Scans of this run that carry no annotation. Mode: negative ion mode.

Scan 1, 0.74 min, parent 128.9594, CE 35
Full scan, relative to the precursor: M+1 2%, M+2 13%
(52.2342, 878) | (52.4890, 825) | (59.6502, 878) | (62.1399, 903) | (63.9934, 831) | (65.8447, 896) | (68.5272, 873) | (100.1750, 1000) | (108.3518, 842) | (113.2133, 926) | (115.9153, 977) | (116.3574, 836) | (116.7647, 843)

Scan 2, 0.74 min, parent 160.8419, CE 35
(59.0134, 380) | (59.9489, 232) | (81.9530, 227) | (93.0341, 228) | (107.9918, 234) | (160.8413, 1000)

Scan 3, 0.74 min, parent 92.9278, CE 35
(59.0133, 1000) | (66.3050, 450) | (79.2516, 448) | (80.2930, 513) | (89.5048, 528)

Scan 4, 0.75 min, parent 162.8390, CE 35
(52.6223, 189) | (61.9880, 387) | (74.7955, 180) | (93.8129, 186) | (98.7243, 186) | (114.7767, 190) | (162.8385, 1000)

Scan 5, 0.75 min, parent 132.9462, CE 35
(58.2031, 285) | (59.0133, 1000) | (78.8747, 278) | (79.2004, 326) | (92.1520, 318) | (93.1649, 281)

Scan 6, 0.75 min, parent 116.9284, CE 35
(59.0134, 225) | (69.1272, 71) | (99.9255, 1000) | (107.3319, 80) | (116.9282, 796)

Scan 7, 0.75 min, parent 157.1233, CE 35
(59.0135, 1000)

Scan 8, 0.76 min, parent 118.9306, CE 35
(59.0135, 1000)

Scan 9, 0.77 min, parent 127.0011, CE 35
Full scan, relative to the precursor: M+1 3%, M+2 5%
(51.4044, 69) | (59.0135, 1000) | (62.5339, 79) | (71.3481, 66) | (104.3838, 73) | (109.4632, 74) | (123.3075, 71)

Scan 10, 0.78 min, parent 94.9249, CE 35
(76.9695, 1000) | (78.7921, 595)

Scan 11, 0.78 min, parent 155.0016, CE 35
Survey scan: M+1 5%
(59.0135, 1000) | (76.9696, 24)

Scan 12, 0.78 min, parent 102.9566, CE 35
(51.3920, 705) | (52.3810, 607) | (56.8576, 704) | (59.0135, 1000) | (63.4584, 586) | (65.3322, 571) | (65.3544, 744) | (66.8724, 713) | (87.3195, 614)

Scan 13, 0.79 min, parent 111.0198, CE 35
(56.7947, 995) | (60.7728, 900) | (72.8803, 793) | (78.6616, 768) | (87.5123, 1000) | (88.8045, 761)

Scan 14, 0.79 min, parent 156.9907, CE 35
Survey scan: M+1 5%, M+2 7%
(59.0135, 1000)

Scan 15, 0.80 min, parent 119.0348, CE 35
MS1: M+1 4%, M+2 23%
(59.0135, 1000)

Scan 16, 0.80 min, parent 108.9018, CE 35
(51.8007, 747) | (56.6092, 807) | (57.3235, 810) | (80.4425, 776) | (96.7746, 785) | (108.9018, 1000)

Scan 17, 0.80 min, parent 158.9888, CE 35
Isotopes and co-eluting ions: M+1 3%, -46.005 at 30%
(59.0135, 1000) | (60.0167, 37) | (61.0176, 50) | (116.9282, 25)

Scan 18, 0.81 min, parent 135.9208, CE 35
(54.9850, 162) | (61.9881, 1000) | (99.9252, 311)

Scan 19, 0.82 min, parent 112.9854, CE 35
(68.0811, 935) | (80.1653, 956) | (80.3115, 926) | (96.5171, 888) | (106.1990, 1000)

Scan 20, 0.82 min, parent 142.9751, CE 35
(59.0135, 1000)

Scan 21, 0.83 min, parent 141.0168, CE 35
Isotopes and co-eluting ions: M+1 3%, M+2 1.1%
(59.0135, 1000)

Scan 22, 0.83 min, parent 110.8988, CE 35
(50.7356, 910) | (51.5615, 856) | (56.8485, 936) | (63.3668, 1000) | (77.7930, 894) | (82.1349, 964) | (108.0559, 857)

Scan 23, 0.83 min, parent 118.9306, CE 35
(59.0135, 1000)

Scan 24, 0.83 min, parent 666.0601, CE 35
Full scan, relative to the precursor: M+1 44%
(99.9252, 8) | (108.9012, 9) | (110.8986, 7) | (179.0093, 17) | (184.0400, 81) | (193.0650, 11) | (221.0603, 33) | (248.0469, 15) | (249.0553, 26) | (329.0005, 9) | (358.9999, 48) | (452.0192, 8) | (486.0317, 13) | (515.0454, 14) | (515.3657, 6) | (620.0651, 29) | (636.0600, 15) | (666.0591, 1000)

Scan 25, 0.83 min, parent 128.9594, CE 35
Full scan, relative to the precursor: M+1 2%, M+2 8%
(77.5353, 987) | (89.8710, 1000) | (109.9190, 907)

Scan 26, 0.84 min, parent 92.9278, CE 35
(59.0133, 490) | (65.0141, 1000) | (72.8699, 344)

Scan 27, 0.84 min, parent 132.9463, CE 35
(59.0135, 1000) | (100.8517, 195) | (105.9021, 188)

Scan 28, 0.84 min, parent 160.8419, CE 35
(50.7394, 308) | (59.0134, 419) | (64.4324, 273) | (79.8339, 261) | (81.6798, 260) | (101.7217, 261) | (104.5844, 285) | (116.9280, 393) | (160.8414, 1000)

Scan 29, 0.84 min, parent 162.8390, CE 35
(50.0425, 313) | (56.6979, 270) | (59.8266, 270) | (66.4384, 258) | (86.2235, 306) | (128.0039, 261) | (162.8385, 1000)

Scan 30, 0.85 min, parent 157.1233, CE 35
(59.0135, 1000)

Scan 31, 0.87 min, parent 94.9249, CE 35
(57.6044, 875) | (58.1679, 807) | (66.4808, 960) | (70.1222, 1000) | (84.7003, 896) | (91.6310, 856)

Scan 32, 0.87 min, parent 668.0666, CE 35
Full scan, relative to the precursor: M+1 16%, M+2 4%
(50.0655, 63) | (55.9185, 79) | (107.9589, 72) | (408.1635, 87) | (496.3730, 75) | (527.7883, 69) | (617.2283, 92) | (662.0823, 72) | (668.0625, 1000)

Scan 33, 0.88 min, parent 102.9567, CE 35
(59.0134, 914) | (61.7345, 807) | (63.3886, 763) | (64.3599, 1000) | (77.2706, 773) | (97.7472, 861)

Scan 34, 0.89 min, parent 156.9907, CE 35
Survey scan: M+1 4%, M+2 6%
(59.0135, 1000)

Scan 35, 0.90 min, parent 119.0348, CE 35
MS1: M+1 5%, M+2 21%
(59.0135, 1000)

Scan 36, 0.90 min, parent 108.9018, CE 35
(50.3079, 918) | (51.7598, 823) | (51.9687, 905) | (57.4236, 801) | (61.2665, 757) | (62.1644, 747) | (63.4624, 1000) | (72.1462, 771) | (78.0160, 780) | (89.6408, 809) | (92.8578, 749) | (103.1729, 801)

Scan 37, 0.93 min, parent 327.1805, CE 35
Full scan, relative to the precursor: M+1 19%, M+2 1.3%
(96.9596, 20) | (119.0497, 10) | (171.9996, 14) | (183.0118, 121) | (184.0150, 141) | (185.0076, 469) | (185.0166, 82) | (186.0165, 44) | (186.0242, 14) | (199.0228, 17) | (200.0308, 11) | (265.1476, 36) | (327.1806, 1000)

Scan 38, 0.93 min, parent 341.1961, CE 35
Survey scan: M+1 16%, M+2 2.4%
(53.9185, 13) | (59.0178, 11) | (171.9993, 14) | (183.0117, 114) | (184.0148, 138) | (185.0077, 442) | (185.0169, 72) | (186.0155, 41) | (199.0075, 17) | (199.0235, 30) | (262.7583, 13) | (265.1484, 35) | (268.0462, 12) | (341.1984, 1000)

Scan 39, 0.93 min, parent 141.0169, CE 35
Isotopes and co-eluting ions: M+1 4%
(59.0135, 1000)

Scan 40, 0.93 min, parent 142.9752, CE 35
(59.0135, 1000) | (84.5155, 20)

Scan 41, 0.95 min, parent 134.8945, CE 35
(74.9332, 36) | (99.9253, 314) | (107.0496, 56) | (118.1406, 37) | (134.8942, 1000)

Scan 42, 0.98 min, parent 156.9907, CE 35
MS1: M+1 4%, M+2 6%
(59.0135, 1000)

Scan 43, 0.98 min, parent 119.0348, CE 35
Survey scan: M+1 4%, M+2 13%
(59.0135, 1000)

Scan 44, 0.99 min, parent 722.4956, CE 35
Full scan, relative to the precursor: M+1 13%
(78.9587, 95) | (152.9955, 161) | (153.9988, 30) | (154.9993, 33) | (171.0060, 43) | (253.2170, 836) | (254.2204, 1000) | (255.2228, 332) | (255.2337, 278) | (256.2372, 419) | (257.2390, 191) | (258.2419, 47) | (392.2296, 21) | (485.2776, 23) | (722.4960, 784)

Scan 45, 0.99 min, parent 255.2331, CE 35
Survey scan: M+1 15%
(59.0135, 25) | (255.2327, 1000)

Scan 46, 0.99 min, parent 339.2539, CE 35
(79.9571, 26) | (98.0007, 24) | (149.9792, 23) | (149.9982, 20) | (150.0110, 21) | (163.1125, 26) | (183.0118, 1000) | (184.0203, 110) | (197.0275, 59) | (255.2326, 54) | (295.2640, 158) | (339.2511, 227)

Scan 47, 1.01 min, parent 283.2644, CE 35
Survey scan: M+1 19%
(283.2640, 1000)

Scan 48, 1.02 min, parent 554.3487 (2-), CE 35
(78.9585, 50) | (152.9954, 478) | (173.5441, 29) | (227.2009, 22) | (253.2169, 1000) | (254.2205, 230) | (255.2326, 291) | (256.2356, 38) | (269.2483, 89) | (270.2514, 43) | (283.2645, 109) | (284.2669, 56) | (297.2791, 30) | (389.2087, 46) | (391.2242, 54) | (436.2410, 28)

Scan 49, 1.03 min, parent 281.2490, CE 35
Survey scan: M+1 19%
(281.2484, 1000)

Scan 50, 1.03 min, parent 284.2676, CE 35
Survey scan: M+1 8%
(283.2640, 169) | (284.2673, 1000)

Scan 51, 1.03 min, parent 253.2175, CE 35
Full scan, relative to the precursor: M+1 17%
(253.2171, 1000)

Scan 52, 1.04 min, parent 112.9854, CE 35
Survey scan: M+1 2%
(68.9954, 1000)

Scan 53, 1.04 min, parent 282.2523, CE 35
(281.2484, 137) | (282.2518, 1000)

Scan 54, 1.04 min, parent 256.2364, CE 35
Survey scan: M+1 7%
(255.2328, 109) | (256.2361, 1000)

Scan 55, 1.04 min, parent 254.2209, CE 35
(253.2171, 166) | (254.2205, 1000)

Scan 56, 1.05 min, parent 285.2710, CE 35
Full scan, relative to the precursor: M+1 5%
(59.0133, 17) | (206.9905, 5) | (220.1131, 6) | (225.1856, 106) | (267.1149, 7) | (285.2703, 1000)

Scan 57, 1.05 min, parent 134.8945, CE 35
(59.0134, 45) | (77.9332, 28) | (99.9254, 447) | (130.9192, 28) | (134.8942, 1000)

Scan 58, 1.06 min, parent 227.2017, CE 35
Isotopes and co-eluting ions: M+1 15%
(227.2014, 1000)

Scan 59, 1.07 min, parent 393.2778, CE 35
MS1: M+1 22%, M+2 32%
(51.0087, 42) | (59.0135, 1000) | (60.0168, 311) | (61.0178, 493) | (61.9879, 99) | (62.0210, 85) | (72.9250, 40) | (73.0569, 36) | (96.0557, 42) | (202.0534, 41) | (235.1485, 41) | (255.2329, 234) | (295.2636, 54)

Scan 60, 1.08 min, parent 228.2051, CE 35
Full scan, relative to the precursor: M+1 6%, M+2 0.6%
(227.2013, 126) | (228.2047, 1000)

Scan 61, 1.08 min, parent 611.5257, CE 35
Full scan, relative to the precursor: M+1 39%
(253.2171, 1000) | (254.2204, 39) | (281.2484, 294)

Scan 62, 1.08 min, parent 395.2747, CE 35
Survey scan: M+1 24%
(59.0134, 1000) | (69.9582, 251) | (113.1055, 272) | (178.0441, 263) | (179.1806, 260) | (201.9641, 358) | (228.9212, 329) | (297.2430, 397) | (307.0119, 279) | (310.9927, 323) | (361.2774, 318)

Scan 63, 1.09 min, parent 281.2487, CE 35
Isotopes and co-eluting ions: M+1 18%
(281.2483, 1000)

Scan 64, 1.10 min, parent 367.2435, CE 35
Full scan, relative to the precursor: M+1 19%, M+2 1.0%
(59.0136, 543) | (75.1049, 118) | (97.0651, 124) | (105.0804, 104) | (120.8382, 109) | (147.8265, 113) | (175.9429, 131) | (230.8252, 118) | (231.1750, 175) | (269.2120, 503) | (269.2487, 299) | (275.1647, 358) | (283.2637, 1000)

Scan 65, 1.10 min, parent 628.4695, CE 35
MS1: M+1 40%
(253.2170, 344) | (374.2445, 1000) | (375.2477, 46)

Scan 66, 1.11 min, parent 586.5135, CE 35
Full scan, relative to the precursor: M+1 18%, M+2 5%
(227.2013, 510) | (228.2047, 283) | (253.2169, 27) | (254.2205, 45) | (255.2328, 1000) | (256.2360, 754)

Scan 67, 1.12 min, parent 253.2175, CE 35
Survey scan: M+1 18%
(253.2169, 1000)

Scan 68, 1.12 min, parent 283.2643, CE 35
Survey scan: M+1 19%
(283.2640, 1000)

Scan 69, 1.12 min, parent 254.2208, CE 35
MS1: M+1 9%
(59.0135, 22) | (254.2204, 1000)

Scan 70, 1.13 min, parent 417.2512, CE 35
(59.0136, 1000) | (374.2445, 53)

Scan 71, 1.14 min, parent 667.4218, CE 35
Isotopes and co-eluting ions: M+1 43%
(253.2169, 1000) | (254.2203, 23)

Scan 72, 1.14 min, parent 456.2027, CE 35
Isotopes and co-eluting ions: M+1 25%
(52.9271, 342) | (59.0132, 417) | (80.9163, 1000) | (127.0848, 376) | (155.9512, 486) | (193.0960, 381) | (227.2011, 587) | (372.3989, 382) | (408.0528, 412) | (412.1928, 627)

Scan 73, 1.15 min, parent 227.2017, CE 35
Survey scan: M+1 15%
(59.0135, 20) | (227.2013, 1000)

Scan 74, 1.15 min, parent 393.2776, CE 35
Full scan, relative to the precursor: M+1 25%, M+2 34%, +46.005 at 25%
(59.0135, 1000) | (61.0177, 362) | (61.9881, 449) | (91.8696, 105) | (147.0862, 113) | (187.0613, 131) | (227.2011, 249) | (257.1541, 176) | (288.0520, 99) | (322.8797, 99) | (359.2169, 101)

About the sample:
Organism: Vibrio cholerae
Instrument: Thermo Fusion Orbitrap
Strain: N16961 background
Method: hilic neg
Material: bacterial cells
Title: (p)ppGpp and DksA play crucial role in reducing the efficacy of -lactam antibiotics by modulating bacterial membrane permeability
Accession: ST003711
